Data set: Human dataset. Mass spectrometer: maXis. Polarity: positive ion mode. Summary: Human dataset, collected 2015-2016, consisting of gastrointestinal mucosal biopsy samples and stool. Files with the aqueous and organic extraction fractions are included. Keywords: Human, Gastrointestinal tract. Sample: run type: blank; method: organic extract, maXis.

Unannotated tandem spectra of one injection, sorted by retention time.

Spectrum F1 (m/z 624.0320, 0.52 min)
m/z 477.987; 6 | 540.005; 12 | 558.014; 4 | 622.029; 100.

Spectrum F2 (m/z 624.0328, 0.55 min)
m/z 477.988; 5 | 540.004; 12 | 558.013; 4 | 622.029; 100.

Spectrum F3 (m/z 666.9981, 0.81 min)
m/z 155.001; 5 | 240.022; 5 | 295.189; 5 | 311.942; 5 | 359.798; 5 | 390.901; 5 | 393.962; 7 | 455.983; 6 | 457.985; 6 | 477.981; 7 | 518.032; 5 | 540.002; 9 | 558.011; 5 | 602.013; 10 | 620.790; 5 | 622.026; 100 | 622.535; 7 | 623.028; 46.

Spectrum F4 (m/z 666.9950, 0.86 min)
m/z 230.914; 5 | 247.930; 5 | 331.989; 6 | 354.779; 5 | 398.968; 5 | 419.111; 5 | 420.680; 5 | 455.975; 5 | 463.738; 6 | 477.988; 10 | 497.000; 5 | 539.998; 21 | 558.023; 6 | 562.014; 5 | 602.022; 11 | 622.025; 100 | 623.031; 19 | 624.089; 5.

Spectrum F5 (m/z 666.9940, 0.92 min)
m/z 84.865; 7 | 115.956; 6 | 344.886; 5 | 393.969; 7 | 413.977; 7 | 414.008; 6 | 415.967; 6 | 456.969; 6 | 477.982; 11 | 508.132; 7 | 539.997; 12 | 546.639; 6 | 558.016; 8 | 602.028; 8 | 622.026; 100 | 623.023; 28 | 650.457; 6 | 659.982; 6.

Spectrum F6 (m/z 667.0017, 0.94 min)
m/z 386.887; 7 | 401.875; 7 | 450.884; 9 | 477.984; 7 | 482.899; 7 | 540.004; 14 | 561.198; 7 | 562.018; 10 | 562.126; 8 | 602.023; 11 | 622.028; 100 | 622.143; 7 | 623.021; 12 | 624.009; 7 | 624.052; 13 | 625.042; 7 | 639.502; 8 | 655.948; 7.

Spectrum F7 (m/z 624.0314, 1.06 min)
m/z 477.987; 5 | 540.004; 12 | 622.028; 100.

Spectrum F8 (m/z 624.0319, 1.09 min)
m/z 477.987; 5 | 540.005; 11 | 558.014; 4 | 622.029; 100.

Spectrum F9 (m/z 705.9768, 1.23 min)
m/z 135.030; 12 | 214.909; 17 | 311.069; 13 | 332.949; 16 | 335.136; 18 | 366.994; 14 | 408.798; 14 | 455.975; 13 | 467.929; 15 | 580.153; 11 | 593.627; 16 | 597.964; 12 | 602.017; 26 | 603.026; 12 | 605.366; 13 | 621.013; 13 | 644.005; 100 | 705.978; 45.

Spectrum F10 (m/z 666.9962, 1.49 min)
m/z 276.978; 11 | 304.187; 5 | 353.982; 8 | 395.979; 7 | 416.961; 7 | 446.416; 7 | 519.989; 9 | 540.006; 14 | 555.988; 7 | 560.802; 5 | 583.005; 8 | 602.025; 15 | 602.167; 6 | 604.222; 7 | 621.811; 6 | 622.024; 100 | 623.030; 20 | 639.482; 6.

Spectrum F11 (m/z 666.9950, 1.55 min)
m/z 208.982; 10 | 311.950; 8 | 335.358; 8 | 353.956; 8 | 455.929; 9 | 468.914; 9 | 503.001; 11 | 529.720; 8 | 538.250; 8 | 540.004; 13 | 543.683; 8 | 555.008; 7 | 558.089; 8 | 602.019; 17 | 622.025; 100 | 623.023; 25 | 626.444; 8 | 653.944; 9.

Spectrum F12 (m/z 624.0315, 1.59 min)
m/z 477.988; 5 | 540.004; 12 | 622.028; 100.

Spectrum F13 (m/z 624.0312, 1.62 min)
m/z 477.987; 5 | 540.004; 13 | 558.014; 4 | 622.029; 100.

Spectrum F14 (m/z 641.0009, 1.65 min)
m/z 309.955; 9 | 329.956; 9 | 371.958; 9 | 392.975; 9 | 395.956; 9 | 455.992; 14 | 457.943; 13 | 483.760; 9 | 533.208; 11 | 538.017; 10 | 540.003; 14 | 582.011; 10 | 582.037; 15 | 602.020; 100 | 602.137; 15 | 603.026; 15 | 605.992; 10 | 637.971; 14.

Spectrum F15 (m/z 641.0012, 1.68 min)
m/z 166.082; 16 | 187.942; 14 | 191.964; 13 | 253.865; 14 | 357.867; 16 | 393.978; 21 | 405.934; 14 | 455.984; 13 | 500.018; 23 | 501.037; 16 | 517.999; 32 | 518.017; 14 | 540.010; 13 | 562.013; 16 | 582.017; 21 | 602.020; 100 | 603.021; 28 | 620.751; 16.

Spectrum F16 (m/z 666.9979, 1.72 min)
m/z 332.931; 9 | 362.893; 10 | 371.965; 9 | 385.169; 9 | 415.963; 10 | 455.980; 11 | 526.181; 10 | 538.702; 10 | 540.002; 14 | 558.014; 9 | 559.013; 9 | 602.017; 18 | 622.025; 100 | 622.121; 13 | 623.027; 28 | 637.975; 8 | 648.506; 13 | 665.370; 9.

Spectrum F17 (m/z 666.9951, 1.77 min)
m/z 95.024; 10 | 99.993; 10 | 147.065; 10 | 224.001; 11 | 339.129; 10 | 351.954; 12 | 397.884; 11 | 413.324; 9 | 423.841; 10 | 477.977; 12 | 563.399; 9 | 602.014; 16 | 619.672; 11 | 622.025; 100 | 622.228; 9 | 623.031; 31 | 623.081; 9 | 638.844; 14.

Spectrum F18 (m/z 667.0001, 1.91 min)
m/z 198.967; 9 | 208.965; 10 | 393.965; 7 | 413.963; 8 | 437.973; 8 | 439.109; 8 | 445.778; 7 | 446.803; 9 | 539.998; 15 | 558.009; 8 | 581.998; 8 | 585.047; 10 | 602.022; 19 | 620.998; 9 | 621.112; 8 | 622.027; 100 | 623.032; 33 | 627.271; 7.

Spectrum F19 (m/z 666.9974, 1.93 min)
m/z 151.055; 11 | 370.177; 10 | 390.889; 10 | 394.964; 9 | 413.979; 10 | 447.820; 9 | 455.982; 17 | 482.069; 10 | 520.004; 10 | 520.111; 12 | 540.001; 18 | 545.385; 10 | 582.014; 16 | 602.013; 12 | 602.049; 15 | 622.024; 100 | 622.104; 14 | 623.029; 20.

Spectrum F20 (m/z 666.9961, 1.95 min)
m/z 204.970; 9 | 290.000; 12 | 311.925; 11 | 337.185; 10 | 339.195; 9 | 391.176; 10 | 408.988; 12 | 423.870; 9 | 477.984; 17 | 506.006; 9 | 519.001; 9 | 540.001; 20 | 540.771; 12 | 602.030; 12 | 613.103; 9 | 622.024; 100 | 623.031; 26 | 624.022; 14.

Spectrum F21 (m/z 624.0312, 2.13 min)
m/z 477.987; 6 | 540.005; 13 | 558.014; 5 | 622.029; 100.

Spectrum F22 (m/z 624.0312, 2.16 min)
m/z 477.987; 6 | 540.004; 13 | 558.015; 4 | 622.028; 100.

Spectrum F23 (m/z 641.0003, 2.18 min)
m/z 207.016; 9 | 252.922; 10 | 307.057; 9 | 334.962; 9 | 338.017; 8 | 371.966; 8 | 374.165; 10 | 440.402; 8 | 455.986; 13 | 477.982; 9 | 519.038; 8 | 577.953; 9 | 582.010; 16 | 599.974; 10 | 602.019; 100 | 603.021; 25 | 617.166; 9 | 618.151; 10.

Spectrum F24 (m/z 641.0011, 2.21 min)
m/z 120.979; 10 | 246.989; 13 | 285.186; 11 | 393.966; 11 | 440.168; 10 | 456.000; 10 | 518.008; 25 | 521.999; 14 | 538.023; 10 | 540.000; 17 | 541.994; 10 | 555.931; 10 | 562.003; 16 | 582.035; 18 | 583.012; 11 | 602.018; 100 | 603.026; 19 | 618.974; 10.

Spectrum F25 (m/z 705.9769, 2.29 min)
m/z 272.944; 10 | 289.939; 10 | 317.203; 14 | 338.193; 11 | 353.956; 15 | 398.900; 10 | 418.867; 14 | 485.756; 10 | 488.708; 11 | 491.922; 11 | 602.018; 59 | 618.065; 13 | 622.013; 12 | 644.009; 100 | 644.106; 18 | 644.998; 13 | 685.959; 12 | 705.982; 31.

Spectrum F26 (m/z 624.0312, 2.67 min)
m/z 477.987; 6 | 540.004; 13 | 558.015; 4 | 622.028; 100.

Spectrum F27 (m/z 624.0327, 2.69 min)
m/z 477.987; 6 | 540.004; 13 | 558.015; 4 | 622.028; 100.

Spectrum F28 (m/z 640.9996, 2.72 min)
m/z 150.962; 13 | 290.932; 13 | 300.927; 13 | 318.986; 13 | 330.004; 15 | 338.994; 15 | 362.912; 14 | 381.033; 14 | 401.039; 13 | 455.755; 13 | 455.977; 23 | 539.994; 18 | 558.019; 13 | 562.008; 23 | 582.016; 14 | 602.022; 100 | 603.024; 17 | 618.965; 13.

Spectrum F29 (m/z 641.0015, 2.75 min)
m/z 158.969; 12 | 178.975; 11 | 331.945; 10 | 338.076; 12 | 345.869; 11 | 352.029; 11 | 363.223; 15 | 425.750; 10 | 495.203; 10 | 501.989; 12 | 524.363; 10 | 540.006; 17 | 567.952; 11 | 583.087; 13 | 591.817; 11 | 602.019; 100 | 603.019; 10 | 622.019; 16.

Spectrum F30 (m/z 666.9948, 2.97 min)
m/z 313.205; 9 | 328.755; 9 | 354.046; 12 | 361.139; 12 | 436.025; 11 | 445.875; 10 | 465.868; 9 | 470.776; 10 | 487.527; 9 | 489.148; 11 | 540.001; 15 | 542.974; 10 | 558.008; 14 | 587.069; 9 | 621.896; 11 | 622.026; 100 | 622.134; 11 | 623.032; 13.

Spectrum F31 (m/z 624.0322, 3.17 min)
m/z 477.988; 5 | 540.005; 11 | 558.013; 4 | 622.028; 100.

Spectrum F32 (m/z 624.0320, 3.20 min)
m/z 477.988; 5 | 540.004; 12 | 622.029; 100.

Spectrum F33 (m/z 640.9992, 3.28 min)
m/z 209.089; 17 | 227.961; 14 | 297.998; 15 | 305.086; 16 | 309.948; 14 | 328.831; 14 | 336.959; 14 | 413.010; 16 | 441.258; 15 | 442.892; 16 | 452.938; 15 | 455.979; 15 | 542.013; 15 | 582.013; 18 | 602.023; 100 | 603.024; 37 | 637.979; 24 | 640.998; 15.

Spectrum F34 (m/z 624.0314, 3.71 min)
m/z 477.988; 6 | 540.004; 12 | 622.029; 100.

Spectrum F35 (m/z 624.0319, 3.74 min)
m/z 477.987; 5 | 540.005; 12 | 558.014; 5 | 622.029; 100.

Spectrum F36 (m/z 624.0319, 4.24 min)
m/z 477.988; 5 | 540.005; 13 | 558.014; 5 | 622.028; 100.

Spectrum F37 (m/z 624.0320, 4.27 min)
m/z 477.988; 5 | 540.005; 11 | 558.014; 4 | 622.028; 100.

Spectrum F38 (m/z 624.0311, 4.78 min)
m/z 477.988; 5 | 540.005; 13 | 558.015; 5 | 622.029; 100.

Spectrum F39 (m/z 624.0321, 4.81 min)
m/z 477.989; 6 | 540.004; 14 | 558.014; 4 | 622.029; 100.

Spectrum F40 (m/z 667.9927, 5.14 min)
m/z 184.075; 10 | 210.854; 9 | 270.945; 12 | 321.020; 11 | 341.377; 9 | 346.253; 11 | 373.962; 10 | 412.109; 10 | 422.279; 9 | 460.201; 9 | 476.005; 9 | 477.546; 9 | 540.005; 9 | 571.078; 9 | 602.028; 15 | 608.201; 9 | 622.024; 100 | 623.034; 23.

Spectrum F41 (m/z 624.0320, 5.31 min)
m/z 477.988; 5 | 540.005; 13 | 558.015; 5 | 622.028; 100.

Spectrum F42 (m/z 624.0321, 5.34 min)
m/z 477.988; 6 | 540.004; 13 | 558.015; 5 | 622.029; 100.

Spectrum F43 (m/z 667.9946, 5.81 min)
m/z 158.964; 9 | 173.961; 11 | 248.002; 10 | 279.914; 9 | 295.008; 11 | 463.306; 9 | 465.701; 12 | 475.169; 9 | 475.767; 9 | 484.002; 9 | 517.988; 10 | 540.000; 16 | 555.899; 11 | 602.026; 12 | 621.614; 11 | 622.032; 100 | 623.031; 19 | 649.034; 12.

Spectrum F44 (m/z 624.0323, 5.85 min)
m/z 477.987; 5 | 540.005; 12 | 558.016; 5 | 622.029; 100.

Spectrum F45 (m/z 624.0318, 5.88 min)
m/z 477.988; 5 | 540.005; 13 | 622.029; 100.

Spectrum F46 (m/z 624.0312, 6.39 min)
m/z 477.988; 6 | 540.005; 12 | 558.015; 4 | 622.029; 100.

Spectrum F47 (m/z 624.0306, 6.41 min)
m/z 477.988; 5 | 540.004; 13 | 558.015; 5 | 622.028; 100.

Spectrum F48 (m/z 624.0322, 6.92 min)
m/z 477.987; 6 | 540.005; 14 | 558.016; 4 | 622.029; 100.

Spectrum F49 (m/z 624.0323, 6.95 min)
m/z 477.988; 6 | 540.006; 13 | 558.015; 5 | 622.029; 100.

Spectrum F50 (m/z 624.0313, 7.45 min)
m/z 475.992; 4 | 477.988; 6 | 540.005; 12 | 622.029; 100.

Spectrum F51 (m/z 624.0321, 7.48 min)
m/z 477.987; 7 | 540.005; 14 | 558.015; 5 | 622.028; 100.

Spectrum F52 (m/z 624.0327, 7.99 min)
m/z 477.989; 6 | 540.005; 14 | 558.014; 6 | 622.029; 100.

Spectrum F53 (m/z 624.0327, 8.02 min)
m/z 477.988; 5 | 540.004; 12 | 622.029; 100.

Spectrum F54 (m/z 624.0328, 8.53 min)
m/z 477.988; 7 | 540.005; 14 | 558.014; 4 | 622.029; 100.

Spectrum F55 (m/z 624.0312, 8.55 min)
m/z 477.987; 5 | 540.005; 12 | 558.015; 5 | 622.029; 100.

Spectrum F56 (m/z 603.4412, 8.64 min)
m/z 155.986; 10 | 167.108; 10 | 197.079; 10 | 206.076; 10 | 251.016; 11 | 255.007; 11 | 265.091; 11 | 283.046; 9 | 291.149; 10 | 303.190; 12 | 321.936; 10 | 349.238; 9 | 402.278; 9 | 458.301; 9 | 474.827; 10 | 477.108; 9 | 548.934; 9 | 603.441; 100.

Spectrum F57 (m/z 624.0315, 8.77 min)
m/z 477.988; 6 | 540.005; 14 | 558.015; 5 | 622.029; 100.

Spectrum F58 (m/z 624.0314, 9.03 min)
m/z 475.992; 4 | 477.988; 6 | 540.006; 16 | 558.014; 5 | 622.028; 100.

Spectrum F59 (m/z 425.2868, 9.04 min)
m/z 110.955; 16 | 139.110; 11 | 146.993; 12 | 170.998; 12 | 184.986; 11 | 186.024; 13 | 200.158; 14 | 271.182; 12 | 271.777; 12 | 295.124; 12 | 295.195; 23 | 296.192; 21 | 313.202; 59 | 331.211; 15 | 332.225; 16 | 337.214; 12 | 344.964; 13 | 425.284; 100.

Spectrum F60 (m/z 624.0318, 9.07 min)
m/z 477.988; 6 | 540.005; 12 | 622.029; 100.

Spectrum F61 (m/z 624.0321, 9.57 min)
m/z 477.988; 5 | 540.005; 13 | 558.014; 5 | 622.029; 100.

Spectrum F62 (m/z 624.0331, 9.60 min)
m/z 477.988; 6 | 540.004; 14 | 558.015; 4 | 622.029; 100.

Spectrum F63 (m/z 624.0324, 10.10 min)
m/z 477.988; 5 | 540.005; 13 | 558.014; 4 | 622.028; 100.

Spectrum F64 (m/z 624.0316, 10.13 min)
m/z 477.989; 6 | 540.004; 13 | 558.015; 5 | 622.028; 100.

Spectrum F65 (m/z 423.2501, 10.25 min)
m/z 116.973; 32 | 140.000; 31 | 141.019; 31 | 155.010; 34 | 157.013; 40 | 158.995; 100 | 167.035; 41 | 173.011; 63 | 174.990; 53 | 175.988; 37 | 181.051; 39 | 184.985; 35 | 185.008; 35 | 189.006; 39 | 199.002; 36 | 199.023; 50 | 341.197; 51 | 361.201; 35.

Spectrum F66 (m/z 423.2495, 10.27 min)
m/z 145.015; 28 | 155.034; 31 | 158.994; 74 | 170.994; 100 | 173.008; 56 | 174.991; 46 | 176.984; 37 | 184.073; 30 | 184.989; 47 | 185.010; 64 | 187.025; 31 | 189.008; 36 | 191.001; 27 | 195.069; 25 | 199.001; 45 | 199.022; 26 | 341.196; 42 | 359.205; 31.

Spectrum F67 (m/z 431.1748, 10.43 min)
m/z 123.996; 15 | 140.068; 13 | 149.022; 12 | 181.979; 14 | 189.004; 12 | 190.980; 14 | 190.999; 13 | 220.060; 13 | 236.870; 14 | 258.923; 12 | 312.165; 13 | 327.744; 14 | 346.972; 13 | 362.966; 12 | 370.756; 14 | 385.189; 14 | 393.283; 12 | 431.177; 100.

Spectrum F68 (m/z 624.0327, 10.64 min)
m/z 393.970; 4 | 477.989; 6 | 540.005; 14 | 558.015; 5 | 622.029; 100.

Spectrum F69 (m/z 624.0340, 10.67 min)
m/z 477.988; 6 | 540.004; 14 | 558.015; 4 | 622.029; 100.

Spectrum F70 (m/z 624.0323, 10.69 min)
m/z 477.989; 6 | 540.006; 14 | 622.028; 100.

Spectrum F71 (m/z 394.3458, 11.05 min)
m/z 119.070; 13 | 126.968; 10 | 127.136; 10 | 134.096; 18 | 145.014; 12 | 158.995; 12 | 170.995; 13 | 173.008; 11 | 174.992; 12 | 175.991; 10 | 181.059; 12 | 185.010; 13 | 189.003; 18 | 195.071; 11 | 199.038; 11 | 255.085; 12 | 269.086; 11 | 394.346; 100.

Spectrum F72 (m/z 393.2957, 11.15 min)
m/z 131.002; 10 | 134.096; 15 | 144.094; 10 | 145.011; 17 | 149.021; 100 | 150.024; 15 | 152.998; 10 | 155.004; 10 | 156.978; 11 | 174.989; 14 | 177.003; 13 | 181.049; 15 | 189.006; 26 | 191.021; 10 | 201.011; 10 | 219.880; 9 | 300.713; 10 | 393.293; 18.

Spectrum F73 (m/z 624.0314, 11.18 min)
m/z 540.005; 12 | 558.015; 4 | 622.029; 100.

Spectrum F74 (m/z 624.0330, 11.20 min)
m/z 477.989; 7 | 540.005; 14 | 622.029; 100.
